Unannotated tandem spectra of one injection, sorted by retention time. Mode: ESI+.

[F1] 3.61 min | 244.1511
msms = [(95.0827, 27), (151.1104, 28), (155.1098, 43), (156.1150, 46), (183.1028, 34), (183.1596, 42), (195.0544, 34), (197.0760, 45), (209.1581, 100), (210.1408, 31), (214.1426, 33), (215.0163, 28), (225.1423, 27), (226.2122, 32)]

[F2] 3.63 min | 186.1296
msms = [(75.0307, 9), (95.0480, 12), (113.0952, 10), (128.0916, 10), (145.1082, 11), (161.9725, 12), (163.1147, 81), (164.1180, 11), (167.0942, 13), (168.1055, 12), (169.0801, 8), (177.0173, 10), (181.1221, 19), (186.1318, 100)]

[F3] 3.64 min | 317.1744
msms = [(107.0489, 100), (107.0872, 14), (133.0649, 31), (161.0959, 15), (171.1076, 15), (187.1080, 24), (210.0875, 14), (261.2093, 14), (279.1397, 40), (280.1457, 22), (281.1561, 55), (283.1566, 31), (283.1874, 19), (299.1753, 17)]

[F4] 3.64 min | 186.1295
msms = [(87.0247, 17), (101.0589, 16), (128.9981, 4), (145.1042, 11), (163.1125, 45), (170.0559, 16), (181.1326, 14), (181.9476, 13), (182.1259, 27), (186.1303, 100)]

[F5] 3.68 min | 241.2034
msms = [(81.0702, 28), (95.0912, 27), (101.0632, 23), (107.0845, 29), (123.1186, 54), (153.0888, 29), (203.1301, 41), (206.1602, 19), (220.1023, 33), (223.0910, 36), (223.1209, 20), (225.1115, 23), (225.1449, 40), (241.2048, 100)]

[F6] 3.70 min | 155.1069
msms = [(85.0283, 5), (93.0699, 15), (95.0842, 40), (96.0842, 3), (97.0636, 4), (99.0785, 7), (101.0601, 4), (109.1005, 17), (110.0994, 4), (119.0841, 10), (127.1114, 3), (136.8592, 4), (137.0961, 29), (155.1046, 100)]

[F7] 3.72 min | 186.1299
msms = [(85.0414, 3), (93.0409, 10), (107.0813, 7), (108.0509, 11), (134.0154, 5), (145.1013, 6), (146.1032, 9), (150.9676, 5), (161.1087, 10), (163.1144, 38), (163.1854, 4), (164.1152, 15), (181.1237, 37), (186.1306, 100)]

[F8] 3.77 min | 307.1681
msms = [(99.0438, 39), (107.0496, 34), (107.0872, 22), (131.0543, 32), (148.0854, 16), (187.1161, 17), (189.1250, 18), (199.1032, 18), (205.1271, 16), (213.1280, 18), (231.0965, 26), (271.1526, 20), (305.1398, 29), (307.1646, 100)]

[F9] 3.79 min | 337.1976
msms = [(105.0360, 11), (124.0508, 10), (167.0708, 10), (197.0761, 12), (199.0917, 9), (213.1674, 9), (230.1526, 8), (233.0736, 12), (257.1794, 11), (313.2023, 14), (319.1461, 11), (321.1691, 10), (335.1964, 9), (337.1994, 100)]

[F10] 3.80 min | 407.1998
msms = [(95.0490, 6), (133.0924, 8), (141.0480, 7), (151.0387, 6), (175.0770, 7), (181.0807, 6), (206.0991, 8), (215.1316, 6), (251.1302, 24), (303.1742, 8), (389.1866, 8), (391.2301, 8), (405.1882, 16), (407.2026, 100)]

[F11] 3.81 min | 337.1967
msms = [(107.0774, 9), (123.0785, 8), (155.0679, 8), (183.1415, 10), (190.1671, 8), (216.9106, 7), (221.1276, 7), (228.0345, 9), (233.0382, 8), (265.0251, 7), (277.1364, 12), (335.1525, 8), (335.2162, 8), (337.1977, 100)]

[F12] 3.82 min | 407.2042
msms = [(89.0637, 12), (105.0723, 14), (175.0739, 14), (213.0141, 10), (235.1351, 11), (247.1201, 11), (251.1257, 22), (259.0819, 10), (263.1602, 10), (285.0982, 11), (343.0461, 10), (405.1462, 15), (405.1967, 21), (407.2084, 100)]

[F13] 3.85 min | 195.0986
msms = [(167.0577, 13), (177.0886, 9), (195.0971, 100)]

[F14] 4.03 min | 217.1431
msms = [(107.0847, 4), (121.1025, 30), (135.1175, 20), (139.1116, 21), (160.1235, 8), (173.0823, 16), (178.0950, 9), (181.0854, 33), (181.1147, 20), (183.0997, 23), (199.1361, 24), (211.0467, 13), (217.1465, 100)]

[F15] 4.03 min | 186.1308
msms = [(93.0378, 8), (99.0649, 4), (127.0947, 18), (145.1025, 8), (154.9983, 6), (163.1142, 100), (164.1127, 18), (181.1257, 85), (181.9465, 9), (182.1234, 3), (183.1329, 6), (186.1326, 63)]

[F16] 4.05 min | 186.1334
msms = [(79.0196, 3), (89.0415, 3), (117.0777, 3), (121.0647, 4), (121.1025, 4), (145.1067, 11), (146.1001, 3), (163.1140, 100), (163.9680, 3), (164.1163, 8), (169.1235, 3), (181.1228, 18), (182.1261, 14), (186.1313, 77)]

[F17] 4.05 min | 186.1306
msms = [(77.0069, 4), (101.0456, 5), (108.0565, 5), (121.0714, 5), (145.1044, 13), (153.0937, 5), (163.1146, 100), (164.1147, 11), (168.1247, 5), (169.0805, 7), (171.1267, 4), (181.1244, 26), (182.1300, 16), (186.1297, 91)]

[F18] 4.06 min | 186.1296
msms = [(125.0632, 3), (127.0950, 3), (145.1048, 6), (147.0769, 3), (163.1149, 100), (164.1146, 7), (169.1370, 3), (181.0968, 5), (181.1239, 38), (186.1294, 63)]

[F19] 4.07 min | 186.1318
msms = [(89.0438, 9), (95.0175, 13), (98.0315, 14), (127.0944, 34), (139.9829, 6), (145.1030, 19), (163.1129, 100), (164.1195, 13), (165.1108, 10), (181.1207, 35), (186.1294, 93)]

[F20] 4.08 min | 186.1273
msms = [(108.0555, 7), (115.9997, 10), (122.0695, 6), (127.0975, 29), (145.1099, 7), (163.1160, 100), (164.1095, 6), (165.1117, 11), (170.0952, 10), (181.1241, 38), (184.1118, 3), (186.1304, 86)]

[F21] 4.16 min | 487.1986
msms = [(101.0578, 16), (133.0826, 18), (177.1104, 15), (178.0652, 15), (190.0523, 14), (191.1100, 13), (193.0865, 15), (262.0571, 14), (293.2085, 14), (298.1641, 14), (325.1402, 100), (326.1411, 51), (417.2657, 15), (451.2640, 29)]

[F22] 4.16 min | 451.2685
msms = [(162.1316, 12), (175.0903, 12), (179.0693, 14), (201.0671, 13), (265.1050, 19), (275.1111, 13), (309.1631, 21), (317.2542, 16), (335.1739, 26), (349.1961, 18), (377.1956, 14), (393.2289, 33), (449.2509, 45), (451.2633, 100)]

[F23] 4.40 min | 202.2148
msms = [(117.9594, 12), (158.9837, 23), (169.1232, 15), (185.0609, 8), (202.2130, 100)]

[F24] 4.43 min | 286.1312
msms = [(157.0659, 50), (163.1089, 61), (177.1264, 51), (183.1015, 42), (200.0787, 57), (205.1283, 60), (222.2148, 47), (230.0657, 100), (232.0709, 61), (236.0771, 45), (237.1189, 50), (240.2364, 97), (245.1337, 48), (246.0348, 68)]

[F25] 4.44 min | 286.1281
msms = [(95.0901, 7), (171.1022, 9), (186.0467, 9), (207.1369, 10), (214.0719, 8), (224.0062, 9), (225.1186, 8), (231.0806, 7), (240.2306, 9), (258.1404, 7), (267.1882, 8), (268.1612, 10), (284.1056, 7), (286.1295, 100)]

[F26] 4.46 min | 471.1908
msms = [(133.0867, 25), (153.0901, 12), (203.1234, 11), (209.0528, 20), (211.0994, 12), (213.1871, 11), (235.0956, 12), (259.0984, 22), (371.1840, 12), (377.1917, 12), (436.2415, 12), (437.2452, 15), (469.2385, 25), (471.1922, 100)]

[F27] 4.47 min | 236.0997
msms = [(97.1029, 54), (123.1162, 36), (155.1036, 60), (179.0499, 89), (190.1168, 47), (209.0499, 64), (217.1079, 62), (227.0574, 100), (231.0752, 66)]

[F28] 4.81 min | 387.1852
msms = [(91.0558, 9), (93.0711, 8), (103.0567, 12), (105.0713, 100), (119.0856, 9), (121.0676, 19), (147.0618, 9), (148.0672, 11), (157.0740, 10), (169.1168, 9), (209.1146, 8), (335.2146, 9), (351.2230, 9), (370.2687, 10)]

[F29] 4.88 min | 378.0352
msms = [(149.0922, 16), (153.0840, 16), (165.0743, 23), (184.1084, 24), (209.1183, 20), (249.1167, 16), (267.9525, 28), (300.0589, 17), (307.9955, 35), (309.9919, 100), (311.0031, 50), (311.9946, 45), (333.1280, 27), (333.2090, 23)]

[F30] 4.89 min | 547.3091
msms = [(177.1103, 56), (227.1308, 44), (232.1182, 45), (267.1528, 61), (277.1844, 39), (333.1648, 40), (355.2113, 74), (359.2033, 47), (377.2307, 41), (387.2364, 55), (511.2849, 49), (529.3076, 100), (530.3075, 53), (545.3441, 82)]

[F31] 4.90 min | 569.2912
msms = [(133.0907, 13), (135.0800, 13), (167.1036, 13), (177.1071, 22), (245.1404, 20), (261.1101, 17), (346.2117, 13), (384.2426, 13), (395.2229, 13), (409.1804, 14), (409.2242, 14), (425.2209, 14), (567.3799, 15), (569.2867, 100)]

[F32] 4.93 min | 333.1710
msms = [(91.0527, 26), (93.0701, 22), (113.0983, 22), (149.0588, 19), (209.1153, 18), (223.0914, 59), (235.0943, 36), (249.1127, 27), (279.2186, 17), (313.1617, 22), (317.1679, 18), (331.1514, 19), (331.2141, 17), (333.1673, 100)]

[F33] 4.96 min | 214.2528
msms = [(195.1389, 2), (214.2507, 100)]

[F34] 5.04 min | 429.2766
msms = [(95.0475, 12), (134.0779, 10), (141.0902, 10), (145.1192, 9), (153.0910, 16), (155.0698, 11), (181.1599, 10), (183.0631, 11), (183.1090, 12), (191.1427, 8), (223.0280, 10), (245.1226, 8), (351.2267, 11), (429.2829, 100)]

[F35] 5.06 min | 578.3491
msms = [(125.0945, 57), (171.1002, 62), (189.1136, 69), (213.1086, 53), (227.1315, 48), (230.2483, 100), (245.1348, 73), (369.2299, 54), (373.2216, 89), (387.2362, 74), (525.2885, 52), (543.3183, 86), (561.3318, 59), (575.3107, 81)]

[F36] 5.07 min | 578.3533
msms = [(129.0910, 40), (231.1216, 32), (355.2161, 44), (373.2270, 53), (387.2335, 49), (401.2140, 47), (415.2341, 51), (525.3039, 36), (525.3317, 45), (543.3220, 100), (545.3113, 36), (561.3353, 49), (575.3151, 62), (578.3595, 58)]

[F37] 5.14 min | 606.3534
msms = [(189.1163, 24), (227.1268, 100), (307.1474, 20), (365.1983, 25), (380.2408, 17), (383.2103, 28), (401.2156, 84), (415.2380, 55), (416.2203, 22), (419.2183, 18), (553.2871, 22), (571.3082, 93), (572.3112, 34), (603.3599, 36)]

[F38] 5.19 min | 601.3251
msms = [(117.0939, 31), (125.0972, 26), (135.0995, 16), (153.0903, 24), (171.0986, 33), (177.1150, 17), (191.0683, 17), (227.1248, 60), (283.1631, 24), (310.1744, 18), (413.2190, 66), (565.3127, 19), (583.3120, 100), (584.3132, 34)]

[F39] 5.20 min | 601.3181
msms = [(109.0641, 24), (159.1120, 23), (171.1044, 38), (227.1312, 100), (243.1209, 33), (265.1372, 23), (327.1187, 22), (361.2320, 22), (397.2256, 37), (413.2134, 88), (415.2310, 31), (583.3132, 74), (584.3105, 71), (599.3257, 46)]

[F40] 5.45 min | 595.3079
msms = [(117.0858, 10), (125.1003, 11), (182.1148, 9), (207.1384, 10), (223.0753, 9), (227.1348, 11), (311.1303, 18), (312.1219, 9), (354.1760, 10), (371.2265, 9), (407.2051, 16), (558.3259, 9), (593.3326, 14), (595.3089, 100)]

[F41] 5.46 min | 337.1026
msms = [(125.1269, 10), (127.1488, 3), (155.1025, 14), (165.0890, 10), (200.1520, 14), (225.0751, 14), (254.1980, 14), (275.1903, 2), (297.1472, 8), (335.2167, 24), (337.1075, 100)]

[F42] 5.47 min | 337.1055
msms = [(111.0431, 16), (123.0859, 12), (125.0926, 12), (151.1097, 11), (177.0910, 15), (181.0578, 9), (203.1452, 7), (248.0471, 7), (300.1867, 9), (318.2077, 15), (335.1842, 10), (335.2200, 20), (335.2572, 7), (337.1075, 100)]

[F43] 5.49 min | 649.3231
msms = [(161.0962, 10), (161.1190, 8), (228.1309, 10), (249.1128, 9), (255.2213, 10), (333.1676, 10), (349.1941, 8), (350.1845, 8), (424.2018, 8), (461.2195, 8), (613.3713, 8), (646.4180, 9), (647.4091, 25), (649.3220, 100)]

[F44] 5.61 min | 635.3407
msms = [(147.0780, 11), (155.1025, 19), (167.1089, 20), (175.1392, 13), (188.1032, 12), (249.1107, 38), (265.1370, 15), (381.2404, 15), (440.2544, 15), (455.2570, 11), (535.3074, 14), (597.2997, 12), (633.3734, 35), (635.3430, 100)]

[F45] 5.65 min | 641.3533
msms = [(111.0439, 11), (209.1278, 15), (227.1292, 100), (259.2825, 22), (315.1902, 12), (397.2216, 39), (415.2439, 25), (453.2509, 52), (454.2542, 18), (605.3522, 14), (623.3489, 41), (624.3414, 13), (639.3634, 12), (639.3945, 15)]

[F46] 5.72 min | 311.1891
msms = [(85.1035, 4), (91.0511, 7), (99.0794, 8), (141.1250, 5), (161.0974, 4), (190.1146, 4), (258.1942, 5), (275.2050, 9), (277.2185, 11), (293.1691, 5), (293.2138, 100), (294.2194, 11), (295.1314, 7), (309.2126, 7)]

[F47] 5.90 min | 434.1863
msms = [(181.0831, 17), (184.0700, 17), (192.1184, 18), (203.0882, 18), (212.1146, 16), (255.1903, 18), (277.1783, 22), (287.1900, 42), (331.2082, 100), (332.2243, 22), (393.1656, 63), (411.1678, 18), (412.1945, 21), (429.1795, 25)]

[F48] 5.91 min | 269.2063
msms = [(97.0996, 18), (100.0842, 12), (125.0621, 21), (141.0899, 19), (153.1691, 6), (167.0951, 32), (223.2055, 12), (251.1994, 15), (252.2219, 26), (253.2183, 16), (269.2059, 100)]

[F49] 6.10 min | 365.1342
msms = [(91.0504, 16), (105.0333, 12), (147.1101, 7), (162.0294, 18), (177.1087, 14), (215.1755, 15), (245.0709, 14), (246.2233, 12), (275.1932, 12), (305.2668, 13), (309.1749, 17), (345.2806, 12), (363.3104, 28), (365.1396, 100)]

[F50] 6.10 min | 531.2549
msms = [(117.0152, 7), (127.1448, 7), (133.0889, 19), (172.0695, 7), (177.1137, 19), (183.1405, 7), (233.1878, 9), (317.1649, 8), (383.2421, 7), (451.3605, 20), (452.3627, 15), (513.2357, 8), (529.3544, 7), (531.2536, 100)]

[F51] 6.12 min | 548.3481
msms = [(89.0583, 5), (133.0815, 8), (177.1108, 5), (221.1360, 4), (227.1237, 4), (283.1752, 8), (309.2726, 4), (451.3621, 53), (452.3630, 11), (453.3739, 4), (468.3877, 100), (469.3933, 27), (470.3922, 4), (529.3431, 4)]

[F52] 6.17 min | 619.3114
msms = [(87.0432, 1), (239.0854, 1), (243.1221, 1), (252.9235, 1), (274.9358, 1), (309.1281, 2), (455.9871, 1), (475.9886, 1), (499.3602, 11), (500.3562, 1), (501.3628, 1), (539.3482, 2), (540.0024, 3), (619.3094, 100)]

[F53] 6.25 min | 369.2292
msms = [(89.0617, 9), (107.0701, 100), (117.0917, 5), (121.0640, 5), (127.1517, 5), (187.0274, 15), (205.0329, 5), (215.1463, 5), (219.0641, 5), (276.1348, 5), (279.2336, 5), (289.2693, 8), (323.2977, 6), (367.2387, 6)]

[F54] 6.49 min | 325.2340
msms = [(96.0432, 10), (163.1429, 8), (173.1368, 8), (193.1599, 9), (265.2585, 12), (271.1934, 7), (283.0961, 9), (289.2515, 7), (293.2191, 3), (303.2617, 7), (307.2580, 7), (309.2035, 6), (323.1383, 6), (325.2381, 100)]

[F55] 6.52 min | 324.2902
msms = [(81.0710, 45), (96.0423, 46), (113.1342, 38), (157.0985, 29), (182.1076, 37), (210.1814, 24), (224.0849, 24), (226.1737, 39), (250.2362, 37), (306.2909, 52), (322.1433, 37), (322.2181, 27), (322.2397, 31), (324.2861, 100)]

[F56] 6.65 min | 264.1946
msms = [(120.0409, 13), (123.1174, 13), (152.0692, 12), (153.0707, 14), (176.0372, 9), (195.0973, 14), (264.1952, 100)]

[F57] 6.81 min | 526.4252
msms = [(89.0581, 16), (133.0839, 40), (177.1124, 28), (179.1005, 13), (183.2129, 13), (221.1324, 14), (261.1509, 14), (283.2648, 61), (284.2673, 16), (309.1933, 13), (327.1985, 57), (328.2008, 14), (509.4080, 41), (526.4304, 100)]

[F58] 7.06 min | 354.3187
msms = [(95.0826, 9), (97.0649, 16), (111.1145, 11), (120.0466, 11), (131.0810, 7), (135.0806, 7), (193.1576, 11), (233.1867, 12), (245.2293, 10), (313.2926, 23), (331.3046, 100), (332.3177, 21), (333.3040, 5), (354.3172, 99)]

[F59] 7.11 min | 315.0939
msms = [(109.1057, 10), (225.0430, 27), (248.9886, 16), (255.2308, 9), (266.9975, 11), (268.0001, 13), (281.0486, 10), (282.0554, 12), (283.0297, 51), (284.0345, 28), (299.0613, 97), (300.0625, 100), (301.0595, 41), (313.2719, 76)]

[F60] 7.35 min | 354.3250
msms = [(93.0642, 17), (95.0167, 13), (109.1050, 16), (111.0611, 11), (113.0798, 15), (117.0680, 11), (131.0904, 20), (139.0814, 11), (141.1088, 12), (147.0856, 11), (171.0594, 11), (313.2867, 37), (331.3010, 100), (332.3113, 15)]

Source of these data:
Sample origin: Homo sapiens
MS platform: maXis
Preparation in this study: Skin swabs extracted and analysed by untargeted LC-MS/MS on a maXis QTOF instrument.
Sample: material: skin swab; clinical group: psoriasis
Title: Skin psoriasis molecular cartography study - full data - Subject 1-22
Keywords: Skin, Psoriasis
MassIVE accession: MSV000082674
